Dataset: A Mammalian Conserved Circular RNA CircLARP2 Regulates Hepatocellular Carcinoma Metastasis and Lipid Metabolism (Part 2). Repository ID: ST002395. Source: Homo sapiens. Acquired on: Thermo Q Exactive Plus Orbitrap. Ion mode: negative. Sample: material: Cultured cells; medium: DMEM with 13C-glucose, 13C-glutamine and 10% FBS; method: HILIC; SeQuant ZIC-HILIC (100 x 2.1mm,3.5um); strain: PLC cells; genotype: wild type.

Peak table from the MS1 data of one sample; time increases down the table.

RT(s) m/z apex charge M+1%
442 362.938 4.4e5 1 18
442 285.877 3.7e5 - -
442 580.398 2.7e5 - -
442 335.907 2.1e5 - -
442 376.903 3.1e5 - -
442 104.929 1.7e5 - -
443 510.881 8.2e5 1 10
443 409.311 7.4e5 1 30
443 606.856 5.7e5 - -
443 265.950 1.7e5 - -
443 860.848 3.7e5 1 17
443 634.888 1.9e5 1 26
443 118.927 1.7e5 - -
444 226.962 8.7e5 - -
444 442.894 7.6e5 - -
444 430.925 4.3e5 1 23
444 170.944 3.5e5 - -
444 782.832 2.7e5 - -
444 566.900 2.6e5 - -
444 512.879 2.5e5 - -
444 580.867 2.2e5 - -
444 460.852 1.9e5 - -
444 318.952 1.9e5 - -
444 340.940 1.8e5 - -
444 724.873 8.7e5 - -
444 374.906 8.4e5 - -
444 102.957 7.4e5 - -
444 498.913 3.3e5 - -
444 392.865 2.9e5 - -
444 444.891 2.6e5 - -
444 742.831 2.3e5 - -
444 403.895 1.9e5 - -
444 596.828 1.8e5 - -
445 386.940 1.7e5 - -
446 792.860 5.7e5 - -
446 714.844 3.8e5 - -
446 648.854 2.1e5 - -
446 646.857 4.8e5 - -
446 850.819 1.8e5 - -
446 421.311 8.5e5 1 30
446 505.332 1.7e5 1 43
446 928.835 2.1e5 - -
447 102.957 6.5e5 - -
447 188.903 3.4e5 - -
447 582.414 3.7e5 1 33
447 759.176 2.0e5 - -
447 827.164 1.9e5 - -
447 635.157 1.8e5 - -
448 623.201 3.5e5 - -
448 691.189 2.5e5 - -
448 555.214 6.2e5 1 27
448 431.194 4.8e5 1 26
448 199.851 3.0e5 - -
448 499.182 1.9e5 - -
448 505.185 1.9e5 1 37
449 488.229 2.9e5 - -
449 431.279 2.0e5 1 28
449 399.184 9.9e5 1 27
449 134.894 7.3e5 - -
449 160.935 6.6e5 - -
449 117.919 5.8e5 - -
449 132.923 5.5e5 - -
449 128.950 5.1e5 - -
449 395.229 4.6e5 1 22
449 393.223 3.2e5 - -
449 136.891 2.5e5 - -
449 399.243 2.3e5 - -
449 117.925 1.8e5 - -
449 114.934 5.9e5 - -
449 291.291 4.7e5 1 33
449 397.236 3.5e5 1 23
449 650.458 3.1e5 1 52
449 365.298 2.9e5 1 19
450 293.298 9.7e5 1 26
450 299.318 7.2e5 1 9
450 156.981 5.2e5 - -
450 113.926 3.5e5 - -
450 118.927 3.3e5 - -
450 363.292 3.2e5 1 29
450 725.493 2.9e5 1 47
450 402.163 2.7e5 1 36
450 428.187 2.7e5 1 40
450 381.195 2.5e5 1 30
450 666.453 2.5e5 1 62
450 195.033 2.4e5 - -
450 589.518 2.3e5 1 34
450 159.939 2.0e5 - -
450 470.197 1.7e5 1 36
450 114.949 1.7e5 - -
450 657.505 3.8e5 1 34
450 301.324 2.9e5 - -
450 197.049 2.8e5 - -
450 289.284 2.5e5 - -
450 361.285 2.5e5 - -
450 433.286 2.2e5 - -
450 669.461 1.9e5 - -
450 367.305 1.9e5 - -
450 429.272 1.9e5 - -
450 793.480 1.7e5 1 75
451 321.320 2.5e5 1 27
